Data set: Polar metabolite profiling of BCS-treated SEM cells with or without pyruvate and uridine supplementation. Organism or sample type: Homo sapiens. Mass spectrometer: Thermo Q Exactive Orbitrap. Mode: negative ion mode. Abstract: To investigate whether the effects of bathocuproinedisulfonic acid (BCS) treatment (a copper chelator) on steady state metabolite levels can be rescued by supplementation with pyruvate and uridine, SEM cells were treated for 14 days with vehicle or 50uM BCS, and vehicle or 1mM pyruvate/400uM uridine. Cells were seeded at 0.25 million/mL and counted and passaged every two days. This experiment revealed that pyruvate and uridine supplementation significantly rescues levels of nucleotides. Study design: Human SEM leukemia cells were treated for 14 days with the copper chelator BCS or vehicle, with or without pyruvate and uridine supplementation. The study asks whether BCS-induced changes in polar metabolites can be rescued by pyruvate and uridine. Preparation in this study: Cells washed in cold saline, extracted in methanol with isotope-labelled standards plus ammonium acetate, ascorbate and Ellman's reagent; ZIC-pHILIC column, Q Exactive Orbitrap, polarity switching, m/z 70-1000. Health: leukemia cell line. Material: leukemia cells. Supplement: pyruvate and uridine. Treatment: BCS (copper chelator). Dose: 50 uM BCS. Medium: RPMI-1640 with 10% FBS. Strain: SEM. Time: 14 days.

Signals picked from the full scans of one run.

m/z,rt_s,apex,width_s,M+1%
127.076,374,7.0e4,7,-
312.172,374,5.6e4,4,-
573.031,375,1.4e5,27,-
393.037,375,1.4e5,22,-
98.025,375,1.4e5,34,-
353.017,375,1.1e5,25,-
80.891,375,9.3e4,10,-
274.894,375,9.0e4,22,-
197.912,375,7.9e4,18,-
118.030,375,6.4e4,13,-
245.982,375,6.4e4,6,-
228.205,375,6.0e4,12,-
288.041,376,2.6e5,15,-
427.940,376,6.6e4,7,-
217.020,377,1.1e6,54,-
246.019,377,4.4e5,60,-
154.996,377,1.1e5,7,-
201.113,377,1.1e5,9,-
200.986,377,9.3e4,10,-
154.981,377,9.0e4,28,-
362.808,377,8.6e4,23,-
185.112,377,8.5e4,7,-
308.990,377,7.9e4,9,-
119.035,377,7.4e4,6,-
163.076,377,6.3e4,6,-
326.189,377,5.7e4,22,-
80.965,378,2.5e5,15,-
278.012,378,2.0e5,43,-
239.129,378,5.9e4,6,-
362.956,379,1.7e5,30,-
101.061,379,3.9e5,147,-
363.175,379,9.4e4,33,-
389.052,379,6.0e4,3,-
231.012,379,5.3e4,8,-
274.988,381,1.3e5,37,-
577.003,381,8.8e4,50,-
108.003,381,2.4e5,19,-
749.984,381,1.2e5,10,-
275.134,381,8.9e4,30,-
198.060,381,8.2e4,15,-
116.080,381,7.7e4,9,-
220.007,381,7.1e4,22,-
567.021,381,5.7e4,4,-
187.042,382,5.8e5,18,-
171.139,382,5.3e5,147,-
780.952,382,3.5e5,52,-
148.044,382,3.5e5,19,-
275.000,382,2.5e5,25,-
218.024,382,1.6e5,40,-
209.003,382,1.4e5,16,-
731.005,382,1.3e5,18,-
394.761,382,1.3e5,7,-
385.978,382,1.0e5,15,-
762.973,382,9.8e4,6,-
127.076,382,9.5e4,13,-
186.046,382,9.5e4,13,-
235.035,382,9.2e4,6,-
94.996,382,8.9e4,12,-
90.750,382,7.8e4,34,-
127.040,382,7.0e4,10,-
154.995,382,6.9e4,12,-
154.963,382,6.5e4,6,-
321.064,382,6.0e4,7,-
154.058,384,6.9e5,19,-
750.979,384,9.0e4,16,-
440.970,384,8.7e4,30,-
135.045,384,7.8e4,18,-
362.813,384,7.6e4,7,-
141.092,384,7.3e4,10,-
458.981,384,6.3e4,16,-
275.044,385,1.3e5,37,-
363.054,385,5.8e4,19,-
203.083,385,4.4e5,16,-
348.996,385,2.9e5,72,-
275.028,385,2.1e5,7,-
350.004,385,2.0e5,40,-
715.015,385,1.8e5,34,-
185.118,385,1.5e5,122,-
173.082,385,9.5e4,12,-
91.028,385,8.7e4,7,-
367.991,385,8.2e4,14,-
154.984,385,7.3e4,9,-
269.212,385,7.2e4,41,-
291.008,387,5.3e4,15,-
277.019,387,3.7e5,41,-
261.010,387,2.3e5,36,-
84.332,387,1.6e5,9,-
699.021,387,1.4e5,24,-
116.983,387,8.0e4,13,-
203.017,387,7.8e4,9,-
241.020,387,6.2e4,7,-
400.948,387,5.4e4,18,-
353.007,388,5.0e5,62,-
274.997,388,2.7e5,39,-
362.969,388,2.6e5,40,-
561.988,388,1.4e5,27,-
166.015,388,1.1e5,15,-
275.132,388,7.3e4,11,-
172.025,388,6.6e4,6,-
157.051,388,5.9e4,10,-
